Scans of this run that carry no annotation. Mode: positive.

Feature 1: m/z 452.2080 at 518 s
MZ, RA
135.1190, 57.1
151.0478, 61.9
152.0346, 76.2
154.0844, 47.6
209.1099, 78.6
212.0438, 61.9
220.1807, 95.2
227.1741, 54.8
232.9871, 71.5
248.0853, 47.6
252.1894, 64.3
280.1269, 57.1
294.1887, 97.6
295.1053, 90.5
301.1747, 69.1
329.0706, 57.1
329.1606, 59.5
335.2029, 88.1
359.7774, 71.5
371.1259, 61.9
371.1959, 57.1
371.2699, 90.5
375.2678, 64.3
379.1827, 90.5
393.1039, 59.5
397.1305, 57.1
411.2708, 100.0
435.3221, 57.1

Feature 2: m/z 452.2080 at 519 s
MZ, RA
85.0730, 17.7
99.0447, 17.7
123.0361, 16.8
127.0766, 25.7
150.0910, 17.7
163.1533, 16.8
173.1338, 21.2
198.0562, 21.2
211.1438, 18.6
236.8864, 21.2
241.1314, 26.5
257.1404, 30.1
259.1154, 16.8
259.1449, 16.8
271.1298, 38.0
280.2060, 34.5
281.1432, 18.6
294.1857, 21.2
310.0901, 19.5
311.7957, 16.8
314.7681, 22.1
319.2568, 18.6
327.0281, 16.8
343.1349, 100.0
394.1143, 21.2
411.2009, 22.1
411.2209, 42.5
412.2716, 17.7

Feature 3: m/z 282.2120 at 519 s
MZ, RA
79.0513, 27.8
93.0712, 72.2
95.0845, 75.9
107.0795, 39.2
121.0978, 49.4
134.0995, 82.3
135.1130, 77.2
150.1399, 38.0
159.1155, 34.2
160.1238, 32.9
163.1089, 29.1
167.1135, 48.1
177.1606, 30.4
179.0338, 27.8
180.0892, 30.4
184.0936, 100.0
197.1403, 64.5
208.0519, 30.4
210.1505, 38.0
211.1334, 57.2
217.1077, 36.7
230.1312, 60.7
239.1366, 28.4
241.0633, 27.8
241.1229, 48.1
251.0878, 50.4
264.0880, 29.1
266.1056, 46.8

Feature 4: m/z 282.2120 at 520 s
MZ, RA
69.0662, 15.9
77.0434, 14.6
95.0837, 48.3
108.0767, 15.9
109.0980, 23.5
137.0942, 14.0
140.0160, 37.5
141.0791, 18.4
150.1324, 17.2
156.8754, 17.8
156.8919, 13.4
163.1467, 31.2
165.0649, 13.4
170.9893, 14.0
173.1148, 29.9
177.0258, 13.4
185.1246, 22.3
198.1246, 22.9
205.0993, 15.9
210.1207, 15.9
236.0652, 22.9
236.0956, 19.7
239.1694, 15.3
250.1489, 15.3
251.0911, 100.0
264.1880, 15.9
267.0187, 14.6
268.0326, 14.6

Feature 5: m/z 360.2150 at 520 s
MZ, RA
95.0875, 45.3
105.0292, 31.2
105.0664, 37.5
106.0394, 34.4
134.1028, 51.5
149.0685, 64.1
159.0400, 29.7
171.0550, 50.0
179.0989, 32.8
180.0929, 59.4
189.0202, 40.6
191.9269, 81.3
211.1234, 68.7
219.2102, 43.7
222.9758, 67.2
233.8172, 64.1
235.1846, 31.2
241.1188, 42.2
245.1265, 51.5
259.2075, 51.5
267.1245, 32.8
277.1654, 42.2
278.1099, 51.5
288.1936, 71.9
303.2116, 100.0
315.1824, 48.4
319.1711, 39.1
320.2218, 39.1

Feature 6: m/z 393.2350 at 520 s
MZ, RA
123.0452, 28.4
123.1148, 31.3
124.9861, 32.8
167.0934, 34.3
197.1140, 56.7
197.1251, 50.7
201.0810, 52.2
203.1639, 40.3
220.1473, 55.2
224.1689, 64.2
234.1136, 38.8
255.1571, 100.0
270.9576, 59.7
276.2005, 62.7
279.2007, 37.3
285.1526, 58.2
310.8760, 58.2
311.1819, 28.4
312.9244, 32.8
317.2063, 49.3
324.0519, 29.8
327.6824, 35.8
335.1274, 40.3
336.1882, 52.2
337.1205, 34.3
352.1416, 50.7
358.2166, 74.6
375.3183, 47.8

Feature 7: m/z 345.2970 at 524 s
MZ, RA
181.1702, 93.3
182.1728, 5.3
263.2487, 100.0
264.2526, 13.6

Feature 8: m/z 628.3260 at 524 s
MZ, RA
112.0731, 4.5
213.1101, 3.1
213.1549, 2.5
224.1367, 4.1
229.0480, 3.9
241.0174, 3.9
258.1934, 5.5
294.1288, 3.0
336.1956, 6.0
344.1190, 2.8
351.1936, 5.3
351.2099, 3.0
397.7301, 2.9
450.0368, 2.6
463.2949, 3.8
465.3338, 6.6
475.0096, 2.6
489.8712, 4.1
499.0528, 2.8
546.2803, 5.5
546.9840, 2.6
547.9710, 2.8
564.7787, 2.6
568.7303, 2.9
587.2684, 3.4
610.3192, 9.3
617.6070, 2.6
628.3351, 100.0

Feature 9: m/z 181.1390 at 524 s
MZ, RA
57.9341, 5.9
57.9381, 5.1
69.0388, 5.7
80.9733, 6.8
81.0400, 5.1
81.0477, 18.4
82.0530, 24.9
95.0621, 22.6
95.0917, 9.9
98.9581, 23.4
98.9662, 100.0
99.9338, 6.8
99.9696, 5.7
99.9840, 8.8
103.0519, 8.2
115.0572, 9.9
138.0421, 5.4
148.0768, 6.8
152.0622, 5.9
153.0719, 8.8
165.0805, 14.4
166.0764, 14.5
166.0844, 6.2

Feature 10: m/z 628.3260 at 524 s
MZ, RA
89.0614, 37.7
101.0627, 36.0
130.0383, 39.3
139.9162, 47.5
147.0498, 34.4
156.0446, 57.4
192.0102, 37.7
232.1153, 41.0
263.1630, 42.6
277.1113, 39.3
288.1527, 37.7
320.1566, 54.1
332.2307, 60.6
341.2153, 54.1
343.2159, 39.3
349.2019, 54.1
372.1906, 44.2
385.8242, 54.1
474.2392, 47.5
481.2845, 59.0
481.3304, 39.3
509.2804, 41.0
547.9713, 42.6
555.7659, 41.0
566.2626, 44.2
571.2926, 100.0
587.8224, 45.9
606.3220, 36.0

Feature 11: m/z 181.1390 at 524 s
MZ, RA
57.9315, 15.2
57.9383, 4.8
65.0406, 4.8
68.0513, 5.7
69.0470, 6.2
79.0542, 6.0
81.0444, 5.5
82.0482, 5.0
82.0543, 5.2
95.0635, 6.7
96.0678, 11.7
96.9697, 5.0
98.9594, 39.0
98.9645, 100.0
98.9922, 5.5
99.9574, 10.2
100.0637, 4.8
100.0794, 5.0
100.9566, 7.4
109.0790, 12.4
114.0968, 7.1
127.0589, 5.0
138.1115, 7.9
140.0638, 5.0
140.0808, 4.8
143.0888, 4.8
146.1551, 6.4
179.0911, 5.7

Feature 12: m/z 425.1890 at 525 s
MZ, RA
107.0700, 8.2
110.0335, 63.7
131.0892, 14.1
144.0735, 10.1
150.0688, 8.5
170.1937, 7.2
201.1547, 6.9
206.1487, 10.8
210.0839, 100.0
210.0941, 78.5
211.0948, 31.1
223.1463, 9.8
227.0830, 9.5
239.1264, 11.8
305.1711, 7.9
309.1362, 8.5
325.1152, 8.5
327.1386, 8.5
343.1315, 75.7
344.1374, 14.1
366.3036, 13.1
371.1859, 7.9
384.1998, 7.5
385.1846, 10.8
385.2592, 8.8
391.3208, 9.8
415.1465, 18.3
417.9189, 9.5

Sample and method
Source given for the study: cover crops
Preparation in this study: Root exudates analyzed by UPLC coupled to Xevo G2-XS Q-TOF mass spectrometer in fast DDA mode.
Material: root exudate
Project: CoverCrop RootExudates LCMS/MS DDA
